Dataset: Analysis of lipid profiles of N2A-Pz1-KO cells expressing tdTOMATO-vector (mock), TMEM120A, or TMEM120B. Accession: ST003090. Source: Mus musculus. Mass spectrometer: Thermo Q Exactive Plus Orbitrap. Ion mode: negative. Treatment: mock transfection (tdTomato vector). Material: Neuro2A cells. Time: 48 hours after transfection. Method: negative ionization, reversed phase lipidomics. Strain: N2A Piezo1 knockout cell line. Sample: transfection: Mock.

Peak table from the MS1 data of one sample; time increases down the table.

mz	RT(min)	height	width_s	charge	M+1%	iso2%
799.664	14.74	4.7e4	4	-	-	-
789.773	14.75	9.1e4	7	-	-	-
691.567	14.75	7.3e4	12	-	-	-
655.599	14.75	7.0e4	12	-	-	-
620.599	14.75	6.5e4	6	-	-	-
996.775	14.75	6.0e4	10	-	-	-
253.145	14.75	4.9e4	5	-	-	-
621.594	14.75	3.3e5	11	1	43	-
905.664	14.75	2.0e5	14	-	-	-
880.684	14.75	1.2e5	10	1	59	-
802.627	14.75	1.1e5	11	-	-	-
931.679	14.75	9.8e4	13	1	55	-
910.693	14.75	7.2e4	12	-	-	-
848.679	14.75	6.3e4	12	-	-	-
687.558	14.75	6.1e4	11	-	-	-
318.905	14.75	5.7e4	46	-	-	-
743.661	14.75	4.6e4	8	-	-	-
658.572	14.76	1.4e5	9	-	-	-
985.696	14.76	1.3e5	12	-	-	-
965.709	14.76	1.1e5	11	-	-	-
698.974	14.76	1.1e5	19	-	-	-
750.595	14.76	8.8e4	12	-	-	-
622.579	14.76	7.9e4	9	-	-	-
309.280	14.76	7.0e4	8	-	-	-
701.515	14.76	6.1e4	23	-	-	-
880.644	14.76	5.5e4	8	-	-	-
241.145	14.76	5.0e4	5	-	-	-
822.580	14.76	5.0e4	8	-	-	-
524.468	14.76	4.8e4	6	-	-	-
699.560	14.77	1.9e5	9	-	-	-
1010.708	14.77	1.1e5	15	-	-	-
990.721	14.77	9.7e4	11	1	61	-
505.499	14.77	9.2e4	36	-	-	-
411.348	14.77	5.6e4	8	-	-	-
717.568	14.78	1.4e5	10	-	-	-
952.708	14.78	1.4e5	19	-	-	-
905.698	14.78	1.4e5	12	-	-	-
990.816	14.78	7.7e4	9	-	-	-
389.290	14.78	5.5e4	5	-	-	-
755.584	14.78	5.1e4	4	-	-	-
693.569	14.79	1.9e5	12	1	52	-
749.591	14.79	1.8e5	6	-	-	-
657.547	14.79	1.8e5	10	1	46	-
532.472	14.79	1.1e5	10	-	-	-
820.608	14.79	9.6e4	16	-	-	-
772.625	14.79	9.3e4	8	1	75	-
659.576	14.79	8.4e4	8	-	-	-
647.618	14.79	7.5e4	6	-	-	-
790.776	14.79	6.1e4	4	-	-	-
499.452	14.79	4.4e4	5	-	-	-
826.635	14.80	3.2e5	13	-	-	-
878.645	14.80	1.4e5	10	1	71	-
756.611	14.80	1.4e5	15	-	-	-
904.661	14.80	8.2e4	15	-	-	-
610.579	14.80	7.5e4	11	-	-	-
412.286	14.80	7.3e4	22	-	-	-
777.628	14.80	6.9e4	6	-	-	-
531.439	14.80	6.3e4	4	-	-	-
749.576	14.80	6.2e4	10	-	-	-
505.424	14.80	6.1e4	8	-	-	-
932.639	14.80	5.4e4	5	-	-	-
752.681	14.80	4.7e4	3	-	-	-
631.508	14.81	2.0e5	10	1	47	-
681.526	14.81	1.3e5	10	-	-	-
708.544	14.81	1.3e5	10	-	-	-
660.523	14.81	1.2e5	9	-	-	-
664.625	14.81	1.1e5	9	-	-	-
767.586	14.81	1.1e5	9	1	48	-
646.616	14.81	1.0e5	10	-	-	-
783.596	14.81	6.3e4	7	-	-	-
732.633	14.81	4.5e4	4	-	-	-
991.820	14.81	4.3e4	8	-	-	-
700.563	14.81	7.9e4	8	-	-	-
686.974	14.81	7.7e4	11	-	-	-
613.542	14.81	7.2e4	11	-	-	-
735.608	14.81	6.2e4	7	-	-	-
690.642	14.81	5.1e4	9	-	-	-
912.709	14.81	4.7e4	7	-	-	-
325.311	14.81	4.5e4	4	-	-	-
827.638	14.82	1.8e5	12	-	-	-
684.589	14.82	1.7e5	10	1	55	-
257.240	14.82	1.2e5	34	-	-	-
711.480	14.82	1.1e5	16	-	-	-
1011.711	14.82	7.3e4	13	-	-	-
727.610	14.82	6.1e4	12	-	-	-
874.637	14.82	4.6e4	6	-	-	-
755.607	14.83	2.7e5	16	-	-	-
741.626	14.83	2.5e5	12	-	-	-
953.711	14.83	1.1e5	13	-	-	-
646.605	14.83	1.0e5	12	-	-	-
732.652	14.83	9.0e4	11	1	54	-
611.600	14.83	7.8e4	20	-	-	-
725.575	14.84	2.3e5	10	1	46	-
639.630	14.84	1.9e5	9	1	48	-
633.504	14.84	8.7e4	9	-	-	-
978.721	14.84	6.0e4	15	-	-	-
743.584	14.85	2.3e5	10	-	-	-
429.051	14.85	9.7e4	94	-	-	-
765.628	14.85	7.2e4	15	-	-	-
728.549	14.85	6.8e4	6	-	-	-
724.579	14.85	6.3e4	11	-	-	-
671.594	14.85	5.9e4	7	-	-	-
589.497	14.85	5.9e4	10	-	-	-
525.468	14.85	4.9e4	5	-	-	-
658.527	14.86	2.7e5	10	-	-	-
1073.639	14.86	2.0e5	11	-	-	-
519.515	14.86	1.9e5	12	-	-	-
954.722	14.86	1.6e5	17	-	-	-
486.898	14.86	9.7e4	334	-	-	-
647.611	14.86	7.0e4	7	-	-	-
1017.658	14.86	6.3e4	9	-	-	-
890.688	14.86	5.9e4	16	-	-	-
313.294	14.86	5.2e4	10	-	-	-
699.982	14.87	2.9e5	15	-	-	-
1074.607	14.87	2.7e5	10	1	55	-
760.627	14.87	2.5e5	11	-	-	-
957.650	14.87	1.8e5	8	-	-	-
659.519	14.87	1.2e5	10	-	-	-
726.663	14.87	9.2e4	11	1	58	-
718.572	14.87	8.1e4	10	-	-	-
887.725	14.87	7.2e4	11	-	-	-
719.586	14.87	6.7e4	12	-	-	-
1133.646	14.87	6.7e4	11	-	-	-
776.343	14.87	6.5e4	8	-	-	-
211.134	14.87	5.9e4	19	-	-	-
713.574	14.87	5.3e4	9	-	-	-
684.544	14.88	2.8e5	12	1	44	-
1158.604	14.88	1.3e5	10	1	57	-
1118.656	14.88	1.3e5	9	-	-	-
995.616	14.88	1.1e5	9	-	-	-
700.326	14.88	1.1e5	9	-	-	-
761.352	14.88	6.2e4	7	-	-	-
312.291	14.88	2.4e5	10	-	-	-
958.618	14.88	2.3e5	11	1	51	-
997.788	14.88	2.0e5	11	1	71	23
711.982	14.88	9.8e4	15	-	-	-
686.472	14.88	8.3e4	18	-	-	-
615.513	14.88	8.2e4	12	-	-	-
874.694	14.88	7.6e4	16	-	-	-
931.597	14.88	5.5e4	7	-	-	-
1031.591	14.89	2.1e5	8	1	61	43
944.699	14.89	7.5e4	12	1	68	-
580.567	14.89	7.2e4	12	-	-	-
1047.586	14.89	6.1e4	9	-	-	-
467.303	14.89	5.6e4	23	-	-	-
877.656	14.89	5.5e4	5	-	-	-
318.905	14.89	5.5e4	7	-	-	-
808.637	14.89	4.3e4	3	-	-	-
1117.652	14.90	2.0e5	10	-	-	-
760.348	14.90	1.5e5	10	-	-	-
670.591	14.90	1.3e5	8	-	-	-
761.629	14.90	1.2e5	12	1	34	-
759.763	14.90	1.0e5	9	-	-	-
1041.620	14.90	8.3e4	12	1	64	-
520.518	14.90	7.9e4	17	-	-	-
1023.802	14.90	6.0e4	10	-	-	-
868.645	14.90	5.9e4	10	-	-	-
659.530	14.90	5.6e4	8	-	-	-
313.165	14.90	5.4e4	12	-	-	-
475.452	14.91	1.8e5	9	1	36	-
697.612	14.91	1.5e5	11	1	51	-
597.557	14.91	1.5e5	10	-	-	-
970.713	14.91	8.5e4	11	-	-	-
950.727	14.91	6.8e4	12	-	-	-
924.709	14.91	6.2e4	4	-	-	-
724.487	14.91	5.8e4	7	-	-	-
523.021	14.91	4.9e4	5	-	-	-
712.488	14.92	3.1e5	15	2	89	-
710.559	14.92	1.2e5	11	1	50	-
876.652	14.92	8.9e4	10	-	-	-
242.221	14.92	5.3e4	5	-	-	-
728.561	14.92	4.8e4	23	-	-	-
437.436	14.93	1.6e5	17	1	39	-
465.307	14.93	1.1e5	156	-	-	-
865.669	14.93	8.8e4	13	-	-	-
721.656	14.93	7.5e4	7	-	-	-
813.660	14.93	6.4e4	9	-	-	-
871.630	14.93	4.8e4	5	-	-	-
916.704	14.94	1.9e5	15	1	53	-
914.725	14.94	1.6e5	12	-	-	-
760.766	14.94	6.3e4	9	-	-	-
951.730	14.94	4.6e4	8	-	-	-
699.480	14.94	3.1e5	17	-	-	-
769.602	14.94	1.1e5	10	1	49	-
570.539	14.94	1.0e5	8	-	-	-
891.684	14.94	6.2e4	15	-	-	-
689.574	14.94	6.2e4	9	-	-	-
623.118	14.94	5.5e4	7	-	-	-
1024.806	14.94	4.5e4	4	-	-	-
683.541	14.95	1.4e5	11	-	-	-
852.654	14.95	1.3e5	10	1	61	-
720.652	14.95	1.3e5	10	-	-	-
751.593	14.95	8.5e4	10	-	-	-
598.562	14.95	8.4e4	9	-	-	-
1136.339	14.95	7.3e4	9	-	-	-
289.031	14.95	5.4e4	194	-	-	-
601.562	14.96	2.4e5	10	1	42	-
463.452	14.96	1.6e5	10	-	-	-
725.997	14.96	1.5e5	16	-	-	-
955.726	14.96	1.0e5	9	-	-	-
